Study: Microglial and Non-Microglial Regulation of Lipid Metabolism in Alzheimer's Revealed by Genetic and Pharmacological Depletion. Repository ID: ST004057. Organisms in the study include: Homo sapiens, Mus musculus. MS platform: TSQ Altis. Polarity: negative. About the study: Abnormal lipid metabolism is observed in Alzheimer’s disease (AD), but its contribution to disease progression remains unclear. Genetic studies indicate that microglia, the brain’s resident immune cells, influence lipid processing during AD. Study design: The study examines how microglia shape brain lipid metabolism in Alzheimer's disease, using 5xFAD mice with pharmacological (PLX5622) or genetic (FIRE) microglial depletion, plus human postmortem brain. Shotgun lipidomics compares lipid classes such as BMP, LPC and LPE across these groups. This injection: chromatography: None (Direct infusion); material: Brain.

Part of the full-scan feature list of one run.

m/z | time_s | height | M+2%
966.0 | 23 | 2.0e4 | -
759.2 | 23 | 1.9e4 | -
934.1 | 23 | 1.8e4 | -
628.5 | 23 | 1.5e4 | -
654.3 | 23 | 1.5e4 | -
998.6 | 23 | 1.4e4 | -
919.1 | 24 | 3.3e4 | -
800.2 | 24 | 3.1e4 | -
782.4 | 24 | 2.9e4 | -
759.5 | 24 | 2.1e4 | -
982.5 | 24 | 2.1e4 | -
955.9 | 24 | 2.0e4 | -
994.8 | 24 | 1.7e4 | -
621.8 | 24 | 1.2e4 | -
920.9 | 25 | 5.9e4 | -
980.4 | 25 | 3.1e4 | -
664.7 | 25 | 3.0e4 | -
756.6 | 25 | 2.9e4 | -
625.0 | 25 | 2.4e4 | -
941.7 | 25 | 2.2e4 | -
999.5 | 25 | 1.8e4 | -
935.6 | 25 | 1.7e4 | -
988.9 | 25 | 1.4e4 | -
830.4 | 26 | 1.5e5 | -
842.4 | 26 | 9.8e4 | -
914.4 | 26 | 8.4e4 | 23
829.5 | 26 | 6.8e4 | -
911.4 | 26 | 6.5e4 | -
962.4 | 26 | 5.3e4 | -
917.5 | 26 | 5.1e4 | -
946.3 | 26 | 5.0e4 | -
916.6 | 26 | 4.9e4 | -
855.4 | 26 | 4.9e4 | -
944.4 | 26 | 4.7e4 | -
923.3 | 26 | 4.1e4 | -
961.3 | 26 | 3.9e4 | -
948.6 | 26 | 3.9e4 | -
871.1 | 26 | 3.4e4 | -
899.5 | 26 | 3.1e4 | -
978.5 | 26 | 2.3e4 | -
636.1 | 26 | 2.2e4 | -
663.6 | 26 | 1.3e4 | -
902.6 | 26 | 4.4e4 | -
761.1 | 26 | 3.3e4 | -
641.2 | 26 | 2.7e4 | -
630.0 | 26 | 2.1e4 | -
973.4 | 26 | 2.1e4 | -
617.0 | 26 | 1.8e4 | -
977.9 | 26 | 1.8e4 | -
775.1 | 27 | 5.1e4 | -
731.7 | 27 | 2.9e4 | -
656.8 | 27 | 2.8e4 | -
805.7 | 27 | 2.6e4 | -
985.6 | 27 | 2.3e4 | -
908.4 | 27 | 1.7e4 | -
991.4 | 27 | 1.6e4 | -
866.9 | 28 | 4.2e4 | -
896.8 | 28 | 3.2e4 | -
806.0 | 28 | 3.1e4 | -
703.9 | 28 | 2.9e4 | -
781.6 | 28 | 2.9e4 | -
944.0 | 28 | 2.3e4 | -
974.0 | 28 | 2.3e4 | -
642.0 | 28 | 2.2e4 | -
947.1 | 28 | 1.7e4 | -
846.4 | 29 | 6.2e4 | -
684.5 | 29 | 5.4e4 | -
936.2 | 29 | 4.0e4 | -
609.7 | 29 | 2.7e4 | -
645.2 | 29 | 2.7e4 | -
724.5 | 29 | 2.7e4 | -
701.7 | 29 | 2.5e4 | -
828.9 | 29 | 2.5e4 | -
611.5 | 29 | 2.4e4 | -
776.8 | 30 | 3.5e4 | -
851.0 | 30 | 3.2e4 | -
933.1 | 30 | 2.6e4 | -
993.9 | 30 | 2.5e4 | -
986.0 | 30 | 2.4e4 | -
783.5 | 30 | 2.3e4 | -
957.7 | 30 | 1.4e4 | -
841.0 | 30 | 6.1e4 | -
923.6 | 30 | 5.3e4 | -
773.0 | 30 | 4.2e4 | -
875.5 | 30 | 4.2e4 | -
657.5 | 30 | 2.6e4 | -
746.6 | 31 | 5.3e4 | -
754.8 | 31 | 4.2e4 | -
983.4 | 31 | 3.9e4 | -
832.9 | 31 | 3.6e4 | -
719.4 | 31 | 3.2e4 | -
690.0 | 31 | 3.0e4 | -
650.6 | 31 | 2.9e4 | -
906.1 | 31 | 2.2e4 | -
805.3 | 31 | 2.1e4 | -
971.6 | 31 | 2.0e4 | -
964.6 | 32 | 3.1e4 | -
953.1 | 32 | 2.7e4 | -
976.4 | 32 | 2.7e4 | -
735.9 | 32 | 2.6e4 | -
696.6 | 32 | 2.6e4 | -
733.3 | 32 | 2.5e4 | -
740.4 | 32 | 2.5e4 | -
668.9 | 32 | 2.4e4 | -
696.1 | 32 | 2.1e4 | -
944.3 | 32 | 2.0e4 | -
856.3 | 33 | 8.9e4 | -
899.4 | 33 | 8.8e4 | -
917.3 | 33 | 7.1e4 | -
884.0 | 33 | 5.7e4 | -
882.2 | 33 | 5.3e4 | -
644.7 | 33 | 5.1e4 | -
950.3 | 33 | 4.8e4 | -
629.4 | 33 | 3.9e4 | -
909.4 | 33 | 3.7e4 | -
994.4 | 33 | 3.2e4 | -
965.7 | 33 | 3.1e4 | -
637.6 | 33 | 3.0e4 | -
956.3 | 33 | 2.8e4 | -
683.5 | 33 | 2.8e4 | -
602.9 | 34 | 5.4e4 | -
793.0 | 34 | 5.2e4 | -
722.8 | 34 | 4.7e4 | -
781.0 | 34 | 4.5e4 | -
749.2 | 34 | 4.2e4 | -
804.5 | 34 | 3.9e4 | -
981.4 | 34 | 3.5e4 | -
801.6 | 34 | 3.4e4 | -
638.9 | 34 | 2.8e4 | -
681.9 | 34 | 2.8e4 | -
895.7 | 34 | 2.6e4 | -
959.9 | 34 | 2.4e4 | -
641.7 | 34 | 2.4e4 | -
717.0 | 34 | 2.3e4 | -
643.4 | 34 | 2.2e4 | -
949.1 | 34 | 2.1e4 | -
909.8 | 34 | 1.9e4 | -
746.3 | 34 | 8.1e4 | -
921.0 | 34 | 6.5e4 | -
604.3 | 34 | 5.4e4 | -
754.5 | 34 | 5.2e4 | -
733.7 | 34 | 4.8e4 | -
625.7 | 34 | 4.7e4 | -
920.0 | 34 | 3.8e4 | -
966.9 | 34 | 3.7e4 | -
691.7 | 34 | 3.4e4 | -
724.8 | 34 | 3.2e4 | -
613.1 | 34 | 3.0e4 | -
740.0 | 34 | 2.9e4 | -
953.6 | 34 | 2.4e4 | -
621.8 | 34 | 2.3e4 | -
999.5 | 34 | 2.0e4 | -
689.1 | 35 | 4.9e4 | -
894.1 | 35 | 4.7e4 | -
815.9 | 35 | 4.6e4 | -
928.4 | 35 | 3.5e4 | -
636.5 | 35 | 3.4e4 | -
972.1 | 35 | 3.1e4 | -
611.8 | 35 | 2.4e4 | -
996.3 | 35 | 2.3e4 | -
950.8 | 35 | 2.2e4 | -
673.8 | 36 | 5.7e4 | -
788.0 | 36 | 4.7e4 | -
603.5 | 36 | 3.9e4 | -
614.7 | 36 | 3.4e4 | -
930.8 | 36 | 3.4e4 | -
647.8 | 36 | 3.3e4 | -
904.2 | 36 | 2.8e4 | -
684.0 | 37 | 9.0e4 | -
808.7 | 37 | 7.4e4 | -
756.9 | 37 | 6.4e4 | -
620.6 | 37 | 3.7e4 | -
609.8 | 37 | 3.7e4 | -
947.5 | 37 | 3.6e4 | -
977.6 | 37 | 2.3e4 | -
729.5 | 38 | 2.5e5 | -
986.4 | 38 | 7.4e4 | -
719.9 | 38 | 5.5e4 | -
817.1 | 38 | 5.5e4 | -
828.1 | 38 | 4.3e4 | -
879.8 | 38 | 4.1e4 | -
631.4 | 38 | 3.8e4 | -
935.4 | 38 | 3.7e4 | -
943.1 | 38 | 3.5e4 | -
967.3 | 38 | 3.1e4 | -
958.1 | 38 | 1.8e4 | -
828.4 | 38 | 8.6e4 | -
855.1 | 38 | 6.3e4 | -
877.8 | 38 | 4.3e4 | -
990.0 | 38 | 4.1e4 | -
655.6 | 38 | 4.0e4 | -
995.7 | 38 | 3.9e4 | -
950.5 | 38 | 3.8e4 | -
982.0 | 38 | 3.6e4 | -
980.6 | 38 | 3.4e4 | -
988.5 | 38 | 3.2e4 | -
674.6 | 38 | 3.1e4 | -
944.7 | 38 | 3.0e4 | -
978.6 | 38 | 2.9e4 | -
974.7 | 38 | 2.8e4 | -
